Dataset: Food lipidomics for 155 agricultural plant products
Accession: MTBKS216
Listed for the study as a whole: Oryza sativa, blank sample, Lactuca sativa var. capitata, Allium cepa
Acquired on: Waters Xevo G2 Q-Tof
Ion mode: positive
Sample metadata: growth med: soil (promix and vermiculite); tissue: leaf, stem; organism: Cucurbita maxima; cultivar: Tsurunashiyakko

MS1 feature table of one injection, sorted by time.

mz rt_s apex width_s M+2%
893.536 738 4.2e2 2 -
960.959 738 6.8e2 1 -
167.030 738 4.4e2 3 -
130.051 738 3.2e2 2 -
971.924 739 5.5e2 2 -
690.507 739 6.2e2 11 -
710.493 740 4.1e2 3 -
871.558 740 6.3e2 4 -
536.431 740 4.1e2 4 -
392.284 741 5.0e2 2 -
413.270 741 4.0e2 3 -
129.107 741 3.3e2 2 -
893.551 741 3.4e2 3 -
893.535 742 4.3e2 4 -
241.204 742 3.6e2 2 -
671.464 742 3.5e2 3 -
147.930 742 1.2e3 4 -
695.453 742 3.7e2 3 -
690.525 742 3.6e2 2 -
715.434 742 2.9e2 1 -
409.386 743 3.5e2 2 -
118.088 743 3.4e2 1 -
693.454 743 6.2e2 4 -
689.504 743 4.4e2 2 -
710.479 743 3.2e2 5 -
149.024 743 1.3e3 6 -
691.514 743 3.9e2 1 -
895.546 743 2.9e2 2 -
392.290 744 6.2e2 2 -
689.485 744 4.9e2 3 -
536.421 744 3.8e2 3 -
129.104 745 4.2e2 2 -
756.553 745 3.4e2 3 -
188.962 745 9.7e2 1 -
171.148 745 4.4e2 2 -
1093.027 745 4.3e2 1 -
209.084 745 3.3e2 3 -
149.018 745 3.0e2 3 -
207.160 746 5.2e2 1 -
536.447 746 3.8e2 2 -
712.490 746 3.4e2 3 -
689.469 746 3.4e2 2 -
715.519 746 3.0e2 2 -
894.535 746 3.8e2 3 -
1092.010 747 5.2e2 3 -
872.575 747 3.2e2 4 -
695.467 747 4.3e2 2 -
573.483 747 3.4e2 2 -
690.512 747 5.9e2 3 -
170.132 747 1.0e3 4 -
392.282 747 4.6e2 4 -
689.488 748 5.0e2 1 -
1141.858 748 4.0e2 3 -
710.473 748 6.0e2 3 -
1092.026 748 5.1e2 4 -
1079.036 748 5.1e2 1 -
171.150 748 3.0e2 2 -
1053.003 748 1.2e3 2 -
190.962 748 9.5e2 2 -
1001.002 748 3.0e2 2 -
167.033 749 4.0e2 3 -
409.379 749 3.1e2 5 -
893.533 749 5.7e2 2 -
894.552 749 4.5e2 2 -
207.158 749 3.1e2 3 -
1001.966 749 6.7e2 1 -
338.342 749 6.1e2 2 -
1000.976 750 4.5e2 2 -
535.428 750 3.1e2 1 -
1093.034 750 4.0e2 2 -
893.556 750 4.0e2 3 -
1142.882 750 3.2e2 2 -
710.494 750 3.0e2 3 -
536.434 750 4.5e2 2 -
392.289 750 3.7e2 2 -
199.170 750 2.9e2 3 -
190.958 751 1.1e3 3 -
716.489 751 4.7e2 2 -
129.103 751 4.6e2 3 -
714.513 751 3.6e2 2 -
171.139 751 3.7e2 1 -
690.503 751 8.7e2 2 -
188.958 751 9.6e2 5 -
871.574 751 6.5e2 13 -
279.156 751 5.1e2 1 -
167.037 751 4.8e2 5 -
171.150 751 3.5e2 1 -
712.493 752 5.6e2 4 -
1092.040 752 3.2e2 2 -
714.474 752 3.0e2 1 -
688.494 752 8.7e2 2 -
1052.995 752 5.3e2 3 -
693.453 753 4.7e2 3 -
715.495 753 3.8e2 3 -
207.163 753 3.4e2 3 -
688.482 754 8.8e2 2 33
130.052 754 3.4e2 4 -
895.546 754 3.0e2 2 -
871.571 754 5.9e2 4 -
149.932 754 1.2e3 12 -
